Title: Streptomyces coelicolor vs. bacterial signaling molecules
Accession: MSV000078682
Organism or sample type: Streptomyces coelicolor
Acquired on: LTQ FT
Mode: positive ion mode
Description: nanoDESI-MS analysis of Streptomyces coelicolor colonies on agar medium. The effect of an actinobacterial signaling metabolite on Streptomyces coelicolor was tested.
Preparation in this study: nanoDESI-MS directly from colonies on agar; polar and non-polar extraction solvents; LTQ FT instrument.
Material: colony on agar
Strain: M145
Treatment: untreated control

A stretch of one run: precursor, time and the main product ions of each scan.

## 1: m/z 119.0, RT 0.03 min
57.8 100
58.8 83
59.9 3
71.9 54

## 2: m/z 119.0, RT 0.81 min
57.8 100
58.8 91
71.8 72
73.1 6

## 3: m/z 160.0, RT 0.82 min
74.9 14
100.9 8
112.9 40
114.0 35
114.9 100
132.0 89
133.0 13
141.0 13
142.1 8
151.5 9

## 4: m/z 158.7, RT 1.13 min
73.9 11
98.9 4
112.0 13
114.0 100
114.9 4
132.0 4

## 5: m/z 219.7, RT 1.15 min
102.0 6
116.9 78
118.1 6
119.0 20
132.9 35
161.0 10
176.0 100
201.1 17
202.3 9
210.2 5

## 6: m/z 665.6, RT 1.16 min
493.2 25
523.3 100
524.2 21
538.2 22
590.3 29
605.3 90
606.3 28
619.3 52
647.3 85
648.3 29

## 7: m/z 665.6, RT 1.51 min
493.2 20
523.2 100
524.2 22
538.2 20
590.3 27
605.3 82
606.3 25
619.3 51
647.3 83
648.3 25

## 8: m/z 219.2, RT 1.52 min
102.0 20
118.0 62
119.0 100
168.5 4
173.1 11
200.0 8
201.1 63
202.1 19

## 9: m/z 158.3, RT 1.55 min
73.9 14
75.0 6
98.8 5
111.9 27
112.9 47
113.9 100
114.9 5

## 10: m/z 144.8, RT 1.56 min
86.0 7
96.8 11
98.0 49
101.0 7
102.0 10
126.0 6
127.9 100

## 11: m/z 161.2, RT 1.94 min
59.8 17
101.0 12
102.9 11
114.0 15
115.0 10
130.0 17
131.9 100
132.9 21
142.9 27
144.1 18

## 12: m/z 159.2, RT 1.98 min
73.9 12
98.8 6
111.9 19
112.9 6
113.9 100
114.9 8
132.0 10
141.1 3

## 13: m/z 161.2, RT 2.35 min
59.9 22
100.9 11
103.0 12
114.0 12
114.9 12
130.0 18
131.9 100
132.9 18
143.0 28
144.0 26

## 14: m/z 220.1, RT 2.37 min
117.0 68
119.0 33
133.0 27
140.1 11
160.1 3
176.0 100
177.0 5
201.9 11

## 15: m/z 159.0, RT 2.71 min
73.9 10
98.8 4
111.9 18
113.0 5
113.9 100
114.8 6
131.9 8

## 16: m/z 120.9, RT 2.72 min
57.9 8
58.9 11
71.9 7
73.9 81
75.0 6
93.1 4
101.8 100
102.9 15

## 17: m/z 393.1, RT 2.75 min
174.9 30
230.1 21
238.1 36
239.2 28
252.1 48
253.1 24
295.1 45
377.3 100
378.2 38
379.2 41

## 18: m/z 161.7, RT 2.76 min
59.8 100
84.0 23
90.0 16
102.0 27
102.9 73
115.0 21
130.0 28
133.0 43
142.9 65
143.9 84

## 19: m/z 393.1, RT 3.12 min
175.0 25
230.1 17
238.1 35
239.1 24
252.1 43
253.1 21
295.1 46
377.2 100
378.2 30
379.2 61

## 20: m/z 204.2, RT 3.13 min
73.8 25
99.9 26
112.9 7
114.0 9
125.1 17
126.0 10
143.0 60
158.1 8
185.0 100
186.1 22

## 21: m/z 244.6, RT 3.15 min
118.1 10
147.0 13
156.0 34
181.1 28
185.1 16
200.0 14
217.1 18
226.0 49
227.0 100
228.1 12

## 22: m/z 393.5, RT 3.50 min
175.3 29
230.4 19
238.3 30
239.3 23
252.3 63
253.3 25
295.3 60
377.4 100
378.3 23
379.2 22

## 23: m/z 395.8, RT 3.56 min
161.1 7
238.1 29
239.1 19
252.1 18
253.1 13
362.3 9
377.3 9
378.3 7
379.2 100
380.3 23

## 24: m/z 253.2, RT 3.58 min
135.0 15
143.9 17
207.1 7
224.1 50
225.1 14
234.2 9
235.1 12
237.1 46
238.1 100
239.1 24

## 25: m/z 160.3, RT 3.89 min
98.8 7
99.9 6
112.9 100
113.9 12
114.9 16
116.9 17
132.0 21

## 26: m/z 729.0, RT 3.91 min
319.2 100
401.2 70
409.2 44
411.2 69
519.5 32
527.5 34
529.5 51
609.4 59
611.4 53
711.6 27

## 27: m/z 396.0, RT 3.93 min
238.0 14
239.0 26
240.0 12
253.1 17
254.1 13
368.3 13
378.3 18
379.3 19
380.2 100
381.3 17

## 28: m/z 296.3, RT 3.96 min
120.0 16
135.0 56
136.0 29
148.0 28
149.1 17
160.9 66
162.0 46
252.1 52
253.0 100
254.1 13

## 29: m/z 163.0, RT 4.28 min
59.9 82
84.9 6
101.9 26
102.8 71
104.0 4
118.0 5
119.0 6
144.1 38
145.0 20
145.9 100

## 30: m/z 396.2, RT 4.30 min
238.0 13
239.1 22
240.0 12
253.0 15
254.1 16
363.3 12
378.2 15
379.3 12
380.2 100
381.3 15

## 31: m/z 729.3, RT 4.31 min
319.2 100
401.2 62
409.4 20
411.3 86
519.4 48
527.5 18
529.3 64
609.4 21
611.4 81
711.5 35

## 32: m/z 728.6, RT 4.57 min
319.3 100
385.3 42
401.2 66
409.3 84
411.3 27
527.5 59
609.4 84
610.4 36
709.5 45
710.5 39

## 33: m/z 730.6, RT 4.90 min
319.2 92
401.3 59
411.2 89
412.3 9
519.4 46
529.5 67
611.3 100
612.4 13
711.5 34
712.3 12

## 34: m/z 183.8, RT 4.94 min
99.0 8
108.9 9
119.1 9
137.1 9
138.0 10
155.1 8
165.0 100
165.9 81
167.1 10
174.4 8

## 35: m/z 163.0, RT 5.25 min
59.9 100
85.0 5
101.9 22
102.8 82
115.9 5
117.9 6
135.0 15
144.0 23
145.0 13
145.9 40

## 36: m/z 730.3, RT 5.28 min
319.2 99
401.2 61
410.3 9
411.3 91
519.4 47
529.5 86
610.4 11
611.4 100
711.5 46
712.3 13

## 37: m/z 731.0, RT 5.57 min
319.2 75
401.3 49
411.3 76
519.4 44
529.5 68
530.5 9
611.3 100
612.5 14
711.5 25
712.4 11

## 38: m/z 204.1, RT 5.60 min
100.0 19
126.1 13
140.0 6
142.9 53
157.9 11
161.1 5
172.1 7
176.1 18
185.1 100
186.1 28

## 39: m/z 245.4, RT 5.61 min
129.0 19
155.9 50
176.0 16
181.1 31
185.1 22
217.1 33
226.0 42
227.0 100
228.0 44
229.1 18

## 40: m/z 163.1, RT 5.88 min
59.8 100
102.1 24
102.9 79
120.0 6
134.0 6
135.0 10
144.0 17
144.9 11
145.9 54
147.0 7

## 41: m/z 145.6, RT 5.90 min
59.9 8
86.1 10
86.8 22
96.9 15
98.0 7
99.0 6
103.9 22
118.0 22
127.9 100
128.9 55

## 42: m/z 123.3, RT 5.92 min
54.9 9
80.9 31
81.9 26
95.0 21
96.0 6
104.8 28
105.9 30
111.9 16
113.3 100
114.1 32

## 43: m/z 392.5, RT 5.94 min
175.0 30
230.1 18
238.1 23
239.1 17
252.1 40
253.1 22
295.1 49
360.2 17
377.2 100
378.2 29

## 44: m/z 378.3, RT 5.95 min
217.1 21
278.1 32
281.1 21
292.1 32
295.1 100
296.1 24
306.2 46
320.2 52
321.2 25
334.2 33

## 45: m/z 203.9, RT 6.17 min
88.1 7
99.8 18
114.1 15
130.1 8
142.9 98
160.3 10
172.1 7
173.0 13
184.9 100
186.0 18

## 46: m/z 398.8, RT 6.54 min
207.0 14
218.1 10
250.2 100
251.2 31
252.1 30
256.2 11
298.2 24
380.2 76
381.3 42
382.2 82

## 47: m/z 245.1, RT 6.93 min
120.0 15
147.0 10
156.0 54
176.0 14
181.0 47
200.1 19
217.1 19
226.1 51
227.1 100
228.1 30

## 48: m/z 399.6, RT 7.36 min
140.0 6
203.1 9
219.1 10
250.1 100
251.1 8
264.1 6
298.1 46
380.3 6
381.2 18
382.1 26

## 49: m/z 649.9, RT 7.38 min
325.1 22
477.2 23
489.2 26
507.2 77
574.3 22
589.3 54
603.3 50
604.3 20
631.3 100
632.3 34

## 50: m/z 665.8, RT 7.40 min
493.2 24
523.3 100
524.3 22
538.2 25
590.2 35
605.2 85
606.2 26
619.3 54
647.3 84
648.3 25

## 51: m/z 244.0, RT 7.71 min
128.9 7
147.0 6
156.0 18
167.8 35
185.1 12
200.1 9
217.1 8
225.0 100
226.0 87
227.0 46

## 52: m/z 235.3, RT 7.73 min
109.9 48
117.9 63
138.0 11
148.8 17
162.0 56
165.9 100
190.1 17
191.9 8
207.0 67
217.1 24

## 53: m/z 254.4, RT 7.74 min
194.1 94
195.1 100
212.0 6
220.1 6
236.2 11
237.0 88

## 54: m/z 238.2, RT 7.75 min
194.0 100
195.0 22
209.1 14
220.0 5

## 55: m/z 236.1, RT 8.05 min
109.9 49
117.9 64
148.8 14
162.0 72
165.9 100
167.0 12
190.0 20
207.0 75
217.0 21
218.0 7

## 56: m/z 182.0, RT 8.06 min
95.0 6
96.8 5
118.9 92
120.1 4
136.1 27
137.1 13
153.8 8
154.9 4
163.9 12
165.1 100

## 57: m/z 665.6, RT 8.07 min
493.2 24
523.2 100
524.2 23
538.2 23
590.3 31
605.3 86
606.3 23
619.3 54
647.3 86
648.3 30

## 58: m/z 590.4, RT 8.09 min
405.2 36
423.2 64
441.4 15
448.1 99
463.3 78
466.3 29
481.1 26
544.3 22
572.2 100
573.3 35

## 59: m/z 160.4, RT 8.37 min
98.9 6
99.9 5
112.9 100
113.9 15
114.9 6
116.9 17
131.9 32

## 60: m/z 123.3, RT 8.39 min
70.0 5
81.0 17
82.0 15
95.0 14
99.3 5
105.0 14
105.9 6
110.5 5
113.3 100
114.0 32

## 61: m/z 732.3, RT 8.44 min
319.2 96
320.2 13
395.3 28
401.3 53
413.3 30
519.4 55
531.5 37
613.5 100
713.5 64
715.3 12

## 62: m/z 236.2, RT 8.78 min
110.0 43
118.0 35
137.9 12
162.0 56
166.0 100
166.9 9
190.0 20
207.0 59
208.0 9
217.0 18

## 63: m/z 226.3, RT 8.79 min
207.0 3
208.1 19
209.1 100
210.0 16

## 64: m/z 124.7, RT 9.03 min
81.0 20
95.0 10
97.0 37
103.5 9
107.0 100
112.3 89
112.8 52
113.5 35
116.1 20
121.2 9

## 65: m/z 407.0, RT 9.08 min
175.1 10
238.1 19
252.1 17
253.1 10
376.3 100
388.3 9
389.2 10
390.3 13
391.3 30
393.2 57

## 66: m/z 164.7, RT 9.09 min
95.1 4
119.0 22
120.0 15
121.0 70
122.0 27
122.9 15
136.0 7
137.1 17
146.1 99
146.9 100

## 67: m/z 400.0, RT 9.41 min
230.0 5
245.8 7
250.2 37
270.1 6
286.2 4
298.1 18
381.2 34
382.0 100
383.1 6
384.2 5

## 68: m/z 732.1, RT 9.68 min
319.2 93
320.2 45
401.2 44
402.3 31
411.2 45
412.3 60
529.5 23
530.4 63
612.3 100
613.4 26

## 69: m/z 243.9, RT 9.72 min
129.0 6
147.1 6
167.9 27
184.1 7
185.1 7
195.1 5
198.1 5
225.0 92
226.0 100
227.1 37
